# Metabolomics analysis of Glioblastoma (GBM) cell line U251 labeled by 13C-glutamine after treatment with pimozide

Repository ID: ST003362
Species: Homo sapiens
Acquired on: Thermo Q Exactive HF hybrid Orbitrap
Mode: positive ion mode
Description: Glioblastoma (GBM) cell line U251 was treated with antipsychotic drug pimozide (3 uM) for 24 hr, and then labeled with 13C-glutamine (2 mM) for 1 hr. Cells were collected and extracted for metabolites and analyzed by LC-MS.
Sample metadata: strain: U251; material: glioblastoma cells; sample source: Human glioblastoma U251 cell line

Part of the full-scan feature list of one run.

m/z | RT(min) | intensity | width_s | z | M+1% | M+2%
175.144 | 8.09 | 4.4e5 | 5 | - | - | -
123.084 | 8.09 | 2.6e5 | 4 | - | - | -
104.070 | 8.10 | 2.7e5 | 5 | - | - | -
147.076 | 8.10 | 2.8e5 | 2 | - | - | -
327.595 | 8.10 | 1.6e5 | 2 | 2 | 30 | -
258.109 | 8.11 | 2.2e5 | 2 | - | - | -
130.050 | 8.11 | 2.1e5 | 2 | - | - | -
142.938 | 8.11 | 2.5e5 | 4 | - | - | -
268.103 | 8.11 | 2.1e5 | 3 | - | - | -
292.175 | 8.11 | 1.5e5 | 3 | - | - | -
228.099 | 8.11 | 4.3e5 | 3 | - | - | -
148.060 | 8.11 | 2.0e5 | 2 | - | - | -
262.050 | 8.11 | 1.7e5 | 2 | - | - | -
132.076 | 8.12 | 3.2e5 | 3 | 1 | 10 | 16
223.107 | 8.12 | 3.2e5 | 3 | - | - | -
299.088 | 8.14 | 4.2e5 | 50 | - | - | -
301.104 | 8.14 | 2.8e5 | 50 | - | - | -
313.105 | 8.14 | 1.5e5 | 49 | - | - | -
160.180 | 8.16 | 2.2e5 | 17 | - | - | -
389.132 | 8.16 | 2.4e5 | 4 | - | - | -
405.008 | 8.21 | 1.9e5 | 4 | - | - | -
225.052 | 8.21 | 1.7e5 | 25 | - | - | -
598.067 | 8.21 | 4.1e5 | 4 | - | - | -
444.031 | 8.25 | 1.6e5 | 8 | - | - | -
404.025 | 8.26 | 2.2e5 | 7 | - | - | -
144.063 | 8.29 | 1.5e5 | 17 | - | - | -
225.015 | 8.39 | 1.6e5 | 7 | - | - | -
362.984 | 8.44 | 4.2e5 | 5 | 1 | 9 | -
358.029 | 8.44 | 3.1e5 | 6 | - | - | -
371.013 | 8.46 | 2.6e5 | 4 | - | - | -
353.002 | 8.46 | 1.9e5 | 4 | - | - | -
243.026 | 8.46 | 3.5e5 | 4 | - | - | -
841.608 | 8.51 | 1.9e5 | 3 | 3 | 147 | -
841.692 | 8.52 | 2.8e5 | 14 | - | - | -
841.860 | 8.53 | 3.6e5 | 8 | - | - | -
777.180 | 8.54 | 1.6e5 | 2 | - | - | -
132.076 | 8.54 | 1.6e5 | 6 | - | - | -
129.102 | 8.54 | 8.8e5 | 3 | - | - | -
185.068 | 8.54 | 3.6e5 | 3 | - | - | -
842.110 | 8.54 | 1.9e5 | 6 | - | - | -
843.524 | 8.54 | 1.7e5 | 3 | - | - | -
148.110 | 8.54 | 3.3e5 | 3 | - | - | -
777.025 | 8.54 | 1.8e5 | 1 | - | - | -
191.076 | 8.55 | 2.3e5 | 4 | - | - | -
359.167 | 8.55 | 1.5e5 | 19 | - | - | -
843.775 | 8.55 | 1.5e5 | 3 | - | - | -
843.607 | 8.61 | 1.9e5 | 1 | - | - | -
95.060 | 8.63 | 3.2e5 | 4 | - | - | -
194.032 | 8.63 | 9.3e5 | 4 | 1 | 6 | 8
93.045 | 8.64 | 2.3e5 | 4 | - | - | -
843.691 | 8.64 | 1.8e5 | 6 | - | - | -
157.073 | 8.64 | 5.8e5 | 4 | - | - | -
842.193 | 8.64 | 1.7e5 | 1 | - | - | -
200.040 | 8.64 | 1.5e5 | 4 | - | - | -
777.102 | 8.64 | 2.5e5 | 1 | - | - | -
158.081 | 8.65 | 2.9e5 | 5 | - | - | -
843.776 | 8.65 | 2.0e5 | 3 | - | - | -
841.776 | 8.66 | 4.4e5 | 1 | - | - | -
843.524 | 8.66 | 2.2e5 | 1 | - | - | -
129.138 | 8.66 | 4.4e5 | 93 | - | - | -
842.027 | 8.66 | 2.8e5 | 4 | - | - | -
776.949 | 8.66 | 1.6e5 | 0 | - | - | -
197.101 | 8.68 | 7.2e5 | 4 | - | - | -
130.097 | 8.68 | 5.0e5 | 4 | - | - | -
349.230 | 8.68 | 5.0e5 | 3 | 1 | 16 | -
777.027 | 8.68 | 1.8e5 | 1 | - | - | -
176.116 | 8.68 | 7.6e5 | 5 | - | - | -
213.074 | 8.68 | 2.2e5 | 4 | - | - | -
842.110 | 8.68 | 1.7e5 | 4 | - | - | -
158.092 | 8.69 | 4.4e5 | 4 | - | - | -
116.070 | 8.74 | 9.7e5 | 5 | - | - | -
115.086 | 8.75 | 2.5e5 | 4 | - | - | -
487.214 | 8.76 | 5.1e5 | 3 | 1 | 23 | -
325.160 | 8.76 | 4.8e5 | 4 | 1 | 14 | -
222.112 | 8.76 | 4.4e5 | 7 | - | - | -
69.045 | 8.77 | 2.3e5 | 79 | - | - | -
628.965 | 8.79 | 1.5e5 | 4 | - | - | -
620.933 | 8.79 | 2.3e5 | 2 | 1 | 19 | -
146.117 | 8.79 | 1.8e5 | 2 | - | - | -
842.113 | 8.79 | 1.6e5 | 1 | - | - | -
74.096 | 8.79 | 2.7e5 | 377 | - | - | -
206.152 | 8.79 | 2.6e5 | 2 | 2 | 27 | -
180.088 | 8.79 | 1.9e5 | 1 | - | - | -
308.090 | 8.79 | 1.9e5 | 2 | - | - | -
136.062 | 8.80 | 5.5e5 | 2 | - | - | -
192.159 | 8.80 | 2.0e5 | 1 | - | - | -
142.122 | 8.80 | 1.8e5 | 1 | - | - | -
152.070 | 8.80 | 3.5e5 | 5 | - | - | -
223.107 | 8.80 | 1.8e5 | 8 | - | - | -
168.123 | 8.81 | 7.9e5 | 3 | 1 | 6 | -
189.052 | 8.81 | 3.4e5 | 3 | - | - | -
143.081 | 8.81 | 2.7e5 | 13 | - | - | -
666.130 | 8.82 | 3.1e5 | 3 | 1 | 28 | -
170.081 | 8.82 | 1.6e5 | 7 | - | - | -
129.052 | 8.83 | 2.0e5 | 6 | - | - | -
190.131 | 8.83 | 1.8e5 | 4 | - | - | -
158.154 | 8.87 | 3.7e5 | 8 | - | - | -
137.046 | 8.91 | 6.8e5 | 3 | 1 | 6 | -
152.056 | 8.91 | 3.2e5 | 3 | - | - | -
269.089 | 8.91 | 2.4e5 | 2 | - | - | -
284.098 | 8.91 | 8.8e5 | 3 | 1 | 9 | -
291.069 | 8.91 | 8.5e5 | 3 | 1 | 12 | -
322.054 | 8.91 | 6.8e5 | 3 | 1 | 11 | 8
306.080 | 8.91 | 5.3e5 | 3 | - | - | -
327.141 | 8.91 | 2.6e5 | 73 | 1 | 13 | -
202.180 | 8.92 | 3.4e5 | 10 | 1 | 13 | -
204.134 | 8.92 | 3.5e5 | 3 | - | - | -
828.086 | 8.92 | 1.7e5 | 7 | - | - | -
209.092 | 8.92 | 2.5e5 | 4 | - | - | -
102.128 | 8.93 | 5.1e5 | 27 | - | - | -
124.083 | 8.93 | 1.8e5 | 14 | - | - | -
410.166 | 8.93 | 1.5e5 | 2 | - | - | -
666.130 | 8.94 | 6.6e5 | 5 | 1 | 28 | 6
187.057 | 8.94 | 1.7e5 | 3 | - | - | -
161.128 | 8.95 | 9.0e5 | 4 | 1 | 8 | -
144.102 | 8.95 | 2.6e5 | 5 | - | - | -
199.180 | 8.97 | 1.5e5 | 9 | - | - | -
102.115 | 8.97 | 2.0e5 | 29 | - | - | -
499.116 | 8.98 | 2.2e5 | 3 | 1 | 21 | -
185.165 | 9.00 | 5.3e5 | 13 | 1 | 12 | -
232.140 | 9.03 | 2.7e5 | 4 | - | - | -
246.156 | 9.04 | 8.1e5 | 4 | 1 | 10 | -
343.115 | 9.10 | 2.1e5 | 77 | - | - | -
159.149 | 9.10 | 2.1e5 | 6 | - | - | -
225.052 | 9.11 | 1.5e5 | 29 | - | - | -
329.156 | 9.13 | 6.3e5 | 80 | - | - | -
345.130 | 9.13 | 5.5e5 | 79 | - | - | -
299.089 | 9.13 | 5.1e5 | 77 | - | - | -
301.104 | 9.13 | 3.1e5 | 77 | - | - | -
283.094 | 9.13 | 2.1e5 | 77 | - | - | -
484.974 | 9.13 | 2.0e5 | 57 | - | - | -
313.105 | 9.13 | 1.9e5 | 76 | - | - | -
210.110 | 9.13 | 1.5e5 | 74 | - | - | -
287.089 | 9.13 | 8.2e5 | 77 | - | - | -
285.130 | 9.13 | 3.3e5 | 77 | - | - | -
361.125 | 9.14 | 6.6e5 | 77 | 1 | 18 | -
373.125 | 9.14 | 4.2e5 | 75 | - | - | -
435.161 | 9.14 | 3.4e5 | 73 | - | - | -
357.130 | 9.14 | 3.0e5 | 78 | 1 | 18 | -
419.162 | 9.14 | 2.4e5 | 75 | - | - | -
375.141 | 9.14 | 2.3e5 | 74 | - | - | -
493.201 | 9.14 | 1.6e5 | 9 | - | - | -
252.162 | 9.15 | 3.4e5 | 5 | - | - | -
431.162 | 9.15 | 1.6e5 | 75 | - | - | -
499.116 | 9.18 | 2.8e5 | 3 | 1 | 27 | -
188.068 | 9.20 | 8.3e5 | 3 | 1 | 11 | -
131.049 | 9.20 | 7.6e5 | 4 | 1 | 11 | -
204.042 | 9.20 | 6.4e5 | 3 | 1 | 7 | -
107.049 | 9.20 | 4.7e5 | 4 | - | - | -
264.054 | 9.20 | 3.2e5 | 4 | - | - | -
283.115 | 9.20 | 3.2e5 | 77 | - | - | -
426.209 | 9.20 | 1.7e5 | 3 | - | - | -
331.165 | 9.20 | 1.7e5 | 2 | - | - | -
140.002 | 9.20 | 9.9e5 | 52 | - | - | -
158.996 | 9.20 | 4.5e5 | 71 | - | - | -
149.059 | 9.20 | 4.4e5 | 4 | 1 | 8 | -
210.050 | 9.20 | 3.0e5 | 4 | - | - | -
357.151 | 9.20 | 3.0e5 | 80 | - | - | -
91.054 | 9.20 | 2.5e5 | 5 | - | - | -
447.161 | 9.20 | 2.0e5 | 73 | - | - | -
414.208 | 9.20 | 2.0e5 | 3 | - | - | -
343.171 | 9.20 | 1.7e5 | 78 | - | - | -
472.253 | 9.20 | 1.7e5 | 3 | - | - | -
118.065 | 9.20 | 1.7e5 | 2 | - | - | -
502.002 | 9.20 | 3.5e5 | 70 | - | - | -
529.985 | 9.20 | 1.8e5 | 52 | - | - | -
477.232 | 9.20 | 1.6e5 | 11 | - | - | -
488.248 | 9.20 | 1.6e5 | 2 | - | - | -
219.017 | 9.21 | 1.5e5 | 29 | - | - | -
200.023 | 9.21 | 7.2e5 | 71 | - | - | -
276.166 | 9.22 | 2.5e5 | 4 | - | - | -
174.149 | 9.24 | 1.9e5 | 29 | - | - | -
313.162 | 9.24 | 1.9e5 | 79 | - | - | -
369.187 | 9.24 | 1.5e5 | 48 | - | - | -
417.151 | 9.24 | 1.5e5 | 76 | - | - | -
341.156 | 9.24 | 2.6e5 | 78 | - | - | -
158.012 | 9.25 | 4.5e5 | 62 | - | - | -
269.136 | 9.25 | 2.5e5 | 79 | - | - | -
262.150 | 9.28 | 2.7e5 | 4 | - | - | -
100.075 | 9.28 | 3.6e5 | 8 | - | - | -
177.007 | 9.29 | 4.4e5 | 78 | - | - | -
171.149 | 9.30 | 6.5e5 | 7 | - | - | -
116.986 | 9.30 | 3.0e5 | 63 | - | - | -
181.028 | 9.31 | 1.6e5 | 42 | - | - | -
271.115 | 9.31 | 6.2e5 | 77 | - | - | -
218.033 | 9.31 | 2.6e5 | 61 | - | - | -
267.120 | 9.31 | 2.5e5 | 77 | - | - | -
225.052 | 9.31 | 1.5e5 | 43 | - | - | -
157.141 | 9.32 | 2.0e5 | 25 | - | - | -
311.145 | 9.36 | 2.3e5 | 79 | - | - | -
401.212 | 9.40 | 1.7e5 | 3 | - | - | -
168.123 | 9.43 | 7.4e5 | 28 | - | - | -
189.052 | 9.43 | 2.4e5 | 18 | - | - | -
208.133 | 9.43 | 2.1e5 | 12 | - | - | -
206.084 | 9.50 | 1.6e5 | 3 | - | - | -
271.074 | 9.53 | 8.5e5 | 6 | 1 | 13 | 6
378.132 | 9.54 | 1.5e5 | 3 | - | - | -
137.096 | 9.57 | 3.3e5 | 34 | - | - | -
385.235 | 9.58 | 1.6e5 | 6 | - | - | -
211.094 | 9.58 | 1.7e5 | 46 | - | - | -
